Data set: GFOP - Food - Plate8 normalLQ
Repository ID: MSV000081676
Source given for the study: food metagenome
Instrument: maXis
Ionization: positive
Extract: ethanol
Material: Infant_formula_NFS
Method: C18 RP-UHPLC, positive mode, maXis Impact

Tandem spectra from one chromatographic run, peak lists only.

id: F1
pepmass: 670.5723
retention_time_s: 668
Mz: [83.086, 85.104, 95.087, 117.091, 135.117, 255.238, 263.168, 263.234, 273.191, 289.181, 290.181, 291.198, 317.211, 337.277, 338.286, 353.268, 355.288, 356.290, 381.306, 383.325, 384.317, 393.268, 405.307, 415.249, 443.282, 501.368, 527.386, 539.426, 583.448, 584.448, 585.455, 629.387, 667.448, 668.462]
intensity: [164, 159, 157, 146, 153, 297, 194, 146, 320, 999, 144, 190, 170, 414, 175, 190, 310, 148, 190, 524, 201, 229, 157, 423, 194, 142, 164, 144, 231, 155, 257, 430, 142, 222]

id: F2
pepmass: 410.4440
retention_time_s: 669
Mz: [95.086, 107.087, 109.105, 121.103, 123.120, 135.120, 147.119, 149.135, 156.137, 158.156, 161.135, 163.149, 172.171, 186.188, 191.183, 203.183, 205.199, 334.355, 408.430, 410.443]
intensity: [31, 54, 36, 42, 41, 38, 36, 91, 54, 129, 30, 35, 34, 59, 66, 33, 45, 38, 186, 999]

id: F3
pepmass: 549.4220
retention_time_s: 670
Mz: [95.087, 127.116, 155.145, 283.184, 299.224, 321.207, 327.261, 349.237, 355.290, 356.293, 357.298, 377.272, 378.274, 383.321, 384.329, 385.327, 405.304, 406.313, 411.350, 433.332, 547.370, 549.421]
intensity: [23, 38, 152, 13, 24, 22, 35, 17, 330, 63, 18, 149, 35, 171, 42, 16, 61, 30, 12, 13, 16, 999]

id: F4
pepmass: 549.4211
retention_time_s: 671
Mz: [81.072, 85.104, 95.086, 109.101, 127.114, 137.132, 155.145, 156.147, 183.175, 250.258, 251.262, 282.284, 327.257, 328.261, 349.243, 355.291, 356.291, 357.292, 377.271, 378.280, 379.276, 383.322, 384.326, 385.329, 405.304, 406.308, 407.311, 411.358, 547.388, 549.422]
intensity: [11, 19, 20, 17, 72, 16, 165, 17, 11, 18, 9, 11, 45, 13, 12, 353, 96, 20, 133, 23, 10, 162, 73, 14, 81, 19, 9, 11, 9, 999]

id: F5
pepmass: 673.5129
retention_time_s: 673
Mz: [184.076, 273.193, 275.204, 319.228, 320.231, 355.290, 383.317, 384.335, 503.377, 557.431, 585.459, 671.460, 671.500, 673.512]
intensity: [237, 101, 40, 111, 41, 106, 46, 46, 38, 72, 42, 55, 116, 999]

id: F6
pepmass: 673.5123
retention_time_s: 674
Mz: [99.079, 148.086, 184.075, 265.179, 273.192, 291.199, 293.212, 313.273, 319.230, 320.229, 321.248, 355.295, 356.297, 377.269, 409.338, 411.351, 445.300, 473.334, 474.298, 501.362, 502.371, 503.388, 529.404, 530.403, 557.427, 585.453, 587.463, 670.548, 671.500, 673.513]
intensity: [17, 18, 136, 25, 25, 18, 24, 24, 126, 29, 22, 55, 21, 19, 25, 19, 19, 21, 18, 53, 23, 23, 57, 25, 25, 27, 19, 35, 69, 999]

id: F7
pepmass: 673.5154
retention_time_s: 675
Mz: [121.102, 135.119, 147.124, 155.144, 184.077, 265.181, 279.235, 293.212, 319.229, 320.232, 355.291, 356.296, 377.278, 391.253, 423.321, 445.314, 446.305, 447.314, 463.378, 501.364, 529.394, 557.422, 563.480, 585.460, 586.470, 587.463, 671.493, 673.513]
intensity: [20, 18, 17, 16, 119, 41, 17, 18, 213, 41, 96, 25, 16, 16, 21, 26, 19, 19, 18, 38, 31, 27, 16, 91, 38, 18, 36, 999]

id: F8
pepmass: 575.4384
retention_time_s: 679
Mz: [127.112, 149.134, 227.138, 230.156, 237.229, 265.261, 271.195, 272.196, 290.153, 291.166, 293.176, 299.227, 306.188, 381.306, 383.318, 403.292, 409.337, 431.319, 437.369, 438.367, 439.394, 459.349, 465.401, 466.399, 487.378, 488.394, 558.377, 559.389, 573.438, 575.438]
intensity: [41, 25, 30, 25, 20, 34, 175, 43, 45, 75, 48, 50, 75, 19, 21, 21, 91, 57, 52, 33, 28, 25, 75, 33, 62, 47, 68, 33, 23, 999]

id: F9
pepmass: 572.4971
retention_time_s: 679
Mz: [99.082, 109.102, 127.112, 265.257, 271.196, 291.169, 293.179, 299.225, 306.191, 321.211, 381.305, 383.325, 409.339, 410.347, 431.320, 437.362, 465.403, 466.400, 487.386, 558.371, 570.417]
intensity: [95, 108, 232, 214, 999, 172, 370, 227, 176, 106, 208, 116, 869, 117, 170, 163, 743, 312, 322, 188, 95]

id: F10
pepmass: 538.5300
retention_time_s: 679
Mz: [252.273, 253.278, 256.272, 264.274, 265.276, 282.285, 283.283, 520.520]
intensity: [167, 35, 42, 999, 303, 182, 40, 57]

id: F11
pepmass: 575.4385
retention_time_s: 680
Mz: [95.086, 109.101, 121.105, 127.115, 128.117, 135.117, 155.144, 227.133, 265.258, 271.195, 272.200, 291.166, 293.176, 294.182, 299.224, 306.191, 381.305, 409.339, 410.345, 431.325, 437.375, 465.403, 466.406, 487.379, 488.391, 558.383, 559.387, 573.395, 575.438]
intensity: [10, 16, 15, 51, 10, 15, 10, 12, 17, 119, 43, 27, 59, 12, 18, 41, 19, 80, 26, 29, 10, 131, 38, 59, 22, 40, 18, 10, 999]

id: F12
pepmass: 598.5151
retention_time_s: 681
Mz: [127.114, 271.193, 299.229, 300.227, 321.206, 435.352, 463.388, 491.415]
intensity: [261, 235, 999, 271, 201, 460, 596, 310]

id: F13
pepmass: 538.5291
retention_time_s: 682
Mz: [236.242, 252.273, 264.273, 265.277, 282.284, 283.288, 520.516]
intensity: [28, 114, 999, 207, 176, 30, 34]

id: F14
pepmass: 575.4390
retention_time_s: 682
Mz: [127.115, 135.117, 271.195, 291.172, 293.179, 297.211, 299.228, 306.190, 307.192, 319.185, 381.314, 383.326, 405.301, 409.340, 431.323, 465.406, 466.409, 487.382, 558.386, 559.393, 573.438, 575.439]
intensity: [27, 36, 108, 23, 44, 63, 44, 62, 24, 25, 32, 56, 23, 73, 34, 113, 51, 85, 66, 42, 32, 999]

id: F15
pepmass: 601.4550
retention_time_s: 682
Mz: [109.102, 137.136, 155.145, 263.242, 299.226, 300.234, 301.232, 303.231, 321.213, 322.215, 407.323, 408.327, 429.304, 430.302, 491.419, 492.417, 493.425, 513.402, 514.412, 601.454]
intensity: [12, 17, 51, 18, 182, 41, 16, 16, 56, 15, 62, 29, 47, 13, 107, 26, 20, 54, 23, 999]

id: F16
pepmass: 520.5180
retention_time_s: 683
Mz: [236.242, 252.273, 264.273, 265.277, 282.284, 283.289]
intensity: [30, 95, 999, 223, 134, 42]

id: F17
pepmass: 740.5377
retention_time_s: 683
Mz: [95.088, 109.102, 121.103, 133.104, 137.135, 245.229, 263.243, 306.283, 337.280, 599.514, 600.517, 601.521, 738.144, 738.472, 738.797]
intensity: [24, 26, 27, 28, 40, 24, 77, 45, 42, 999, 429, 103, 22, 42, 24]

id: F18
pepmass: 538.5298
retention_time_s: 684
Mz: [236.241, 252.273, 253.276, 264.273, 265.277, 282.284, 283.288, 520.522]
intensity: [38, 115, 23, 999, 198, 155, 36, 26]

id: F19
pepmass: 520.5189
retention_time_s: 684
Mz: [236.240, 252.274, 253.277, 264.273, 265.276, 282.285, 283.290, 520.515]
intensity: [29, 101, 20, 999, 157, 109, 34, 25]

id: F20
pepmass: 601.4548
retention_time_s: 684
Mz: [155.145, 193.122, 297.211, 299.228, 300.232, 321.209, 322.229, 327.253, 407.317, 409.334, 429.308, 491.417, 492.413, 513.404, 535.445, 601.455]
intensity: [64, 25, 22, 107, 25, 67, 19, 18, 34, 32, 41, 130, 40, 35, 26, 999]

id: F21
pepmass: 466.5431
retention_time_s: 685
Mz: [155.148, 242.294, 466.544]
intensity: [46, 30, 999]

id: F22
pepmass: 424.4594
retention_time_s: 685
Mz: [88.076, 102.091, 172.172, 200.204, 201.207, 228.237, 256.268, 257.279, 284.299, 285.304, 424.459]
intensity: [10, 10, 10, 125, 18, 27, 46, 10, 17, 5, 999]

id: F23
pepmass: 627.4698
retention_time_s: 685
Mz: [155.148, 271.192, 327.259, 328.264, 349.247, 433.340, 434.343, 435.340, 455.320, 489.402, 490.408, 493.441, 494.442, 511.385, 542.015, 624.044, 627.471]
intensity: [77, 41, 106, 64, 110, 42, 33, 51, 68, 123, 34, 130, 58, 64, 34, 164, 999]

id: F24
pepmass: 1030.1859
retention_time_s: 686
Mz: [101.062, 177.114, 265.254, 309.284, 310.287, 481.273, 525.307, 569.327, 745.522, 942.136, 950.630, 951.129, 1027.201, 1027.686, 1030.181]
intensity: [16, 15, 17, 370, 53, 20, 20, 16, 19, 17, 24, 16, 40, 30, 999]

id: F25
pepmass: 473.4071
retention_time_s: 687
Mz: [119.087, 135.084, 137.096, 147.083, 149.099, 153.094, 164.085, 165.093, 166.095, 177.094, 205.128, 207.104, 208.109, 209.108, 430.386, 431.395, 432.391, 471.376]
intensity: [44, 59, 42, 118, 142, 54, 135, 999, 128, 35, 44, 940, 159, 51, 343, 117, 46, 89]

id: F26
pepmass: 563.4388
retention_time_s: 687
Mz: [250.252, 262.256, 264.272, 280.265, 282.283, 341.271, 425.370, 561.451, 563.440]
intensity: [37, 331, 151, 55, 64, 45, 40, 47, 999]

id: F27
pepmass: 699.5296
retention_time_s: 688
Mz: [184.076, 291.199, 317.218, 430.382, 611.480, 696.812, 697.154, 697.488, 697.796, 699.531]
intensity: [49, 93, 52, 56, 68, 82, 87, 154, 59, 999]

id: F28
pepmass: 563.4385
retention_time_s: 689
Mz: [127.115, 264.274, 265.273, 271.197, 282.284, 285.214, 293.174, 299.223, 313.238, 321.213, 369.305, 397.340, 425.374, 426.369, 447.358, 453.399, 461.364, 546.519, 561.409, 561.458, 563.440]
intensity: [35, 414, 52, 37, 71, 30, 41, 83, 42, 41, 26, 112, 125, 42, 32, 57, 27, 35, 26, 26, 999]

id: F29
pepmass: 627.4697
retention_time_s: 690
Mz: [109.101, 183.177, 327.261, 328.260, 349.243, 383.324, 405.311, 406.307, 427.292, 439.384, 517.433, 518.432, 539.413, 624.046, 627.472]
intensity: [28, 76, 156, 70, 93, 32, 40, 53, 66, 30, 138, 34, 70, 104, 999]

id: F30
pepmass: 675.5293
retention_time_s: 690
Mz: [109.102, 127.116, 149.137, 155.147, 183.174, 184.076, 209.122, 263.167, 291.196, 293.215, 294.225, 321.247, 322.248, 337.279, 355.293, 356.293, 377.279, 379.284, 383.320, 384.330, 411.359, 417.267, 421.295, 465.404, 475.350, 481.400, 482.398, 503.381, 504.385, 509.433, 531.406, 532.417, 559.442, 585.460, 673.513, 675.529]
intensity: [20, 20, 11, 21, 11, 77, 11, 45, 25, 34, 13, 128, 44, 11, 45, 22, 14, 11, 57, 19, 22, 18, 16, 10, 18, 24, 13, 111, 36, 15, 87, 29, 13, 17, 294, 999]
